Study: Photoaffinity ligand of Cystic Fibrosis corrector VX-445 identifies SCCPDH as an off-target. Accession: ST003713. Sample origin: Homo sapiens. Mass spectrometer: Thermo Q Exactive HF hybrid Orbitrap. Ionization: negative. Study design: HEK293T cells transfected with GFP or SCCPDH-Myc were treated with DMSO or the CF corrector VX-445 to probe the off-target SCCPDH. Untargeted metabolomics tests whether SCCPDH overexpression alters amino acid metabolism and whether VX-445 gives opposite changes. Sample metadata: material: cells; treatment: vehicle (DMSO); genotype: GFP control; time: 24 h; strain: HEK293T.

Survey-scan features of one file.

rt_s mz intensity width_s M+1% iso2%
355 332.016 2.3e4 6 - -
355 351.009 2.2e4 31 - -
356 170.987 3.2e4 28 - -
356 383.123 1.7e5 4 18 -
356 360.130 2.5e4 4 - -
356 265.044 3.2e4 4 - -
356 451.110 2.7e4 5 - -
357 308.998 2.9e4 32 - -
357 519.098 2.6e4 4 - -
357 172.957 2.4e4 5 - -
357 209.099 2.2e4 2 - -
357 129.975 5.0e4 4 - -
357 341.004 3.3e4 33 - -
358 316.042 1.3e5 5 13 -
358 384.029 1.1e5 3 15 -
358 157.011 3.7e4 4 - -
358 452.017 8.7e4 3 24 -
358 184.059 7.7e4 4 - -
358 328.084 2.2e4 4 - -
359 124.121 2.0e5 12 - -
359 192.109 1.2e5 5 8 -
359 520.004 5.7e4 4 25 -
359 116.071 1.3e5 13 7 -
359 396.072 2.3e4 4 - -
359 587.992 5.5e4 3 22 -
359 655.980 4.1e4 4 - -
359 532.047 3.3e4 4 - -
359 464.059 2.8e4 4 - -
359 591.985 2.4e4 4 - -
360 600.035 3.7e4 4 - -
360 723.968 4.1e4 4 19 -
360 668.023 3.3e4 4 - -
360 659.973 2.3e4 3 - -
360 736.011 3.7e4 3 - -
360 803.999 2.8e4 3 - -
361 730.442 2.9e4 3 - -
361 866.418 2.4e4 3 - -
361 798.430 2.9e4 4 - -
361 764.436 2.8e4 3 - -
362 900.412 2.9e4 3 - -
362 832.424 2.7e4 4 - -
363 114.989 8.0e4 2 - -
364 100.933 1.1e5 4 - -
364 793.899 4.0e4 8 - -
364 929.875 2.9e4 7 - -
365 1030.819 5.4e4 7 - -
365 929.908 5.0e4 9 - -
365 522.915 2.6e4 9 - -
365 997.326 3.9e4 6 - -
366 691.883 2.3e4 8 - -
366 895.881 4.8e4 5 - -
366 963.333 3.7e4 7 - -
366 929.841 3.1e4 6 - -
366 1031.320 2.6e4 7 66 -
366 894.844 1.3e5 8 - -
366 929.372 7.4e4 8 - -
366 657.890 5.7e4 11 - -
366 793.866 4.6e4 10 - -
366 386.006 3.0e4 7 - -
366 951.500 2.2e4 5 - -
366 996.825 1.1e5 7 - -
366 657.388 3.3e4 10 - -
367 860.850 2.2e5 10 - -
367 826.856 1.7e5 9 - -
367 928.837 1.5e5 9 - -
367 622.892 8.4e4 11 - -
367 793.364 6.5e4 6 - -
367 725.376 6.1e4 8 23 -
367 181.976 4.4e4 7 - -
367 657.422 2.8e4 9 - -
367 827.391 1.0e5 8 - -
367 453.993 3.9e4 7 - -
367 963.868 2.8e4 9 - -
367 962.831 1.1e5 7 20 -
367 895.379 9.1e4 8 - -
367 963.366 7.5e4 7 - -
367 861.920 5.9e4 10 - -
367 895.346 5.6e4 6 57 -
367 827.358 5.6e4 8 52 -
367 861.352 5.2e4 7 73 -
367 691.382 5.1e4 9 - -
367 589.969 4.9e4 11 22 -
367 1019.487 4.2e4 3 - -
367 759.905 3.2e4 5 57 -
367 974.162 3.2e4 3 - -
367 934.348 2.9e4 10 - -
367 997.828 2.3e4 2 - -
368 182.043 5.0e4 9 - -
368 759.371 4.9e4 9 - -
368 1042.507 3.3e4 4 - -
368 861.887 3.1e4 3 - -
368 1036.329 2.3e4 9 - -
368 1031.855 2.3e4 4 - -
368 758.868 2.0e5 9 - -
368 385.939 7.4e4 10 41 -
368 1031.353 5.4e4 6 - -
368 900.355 3.8e4 5 - -
368 623.394 2.2e4 2 - -
368 318.018 2.2e4 6 - -
368 191.994 1.6e5 13 - -
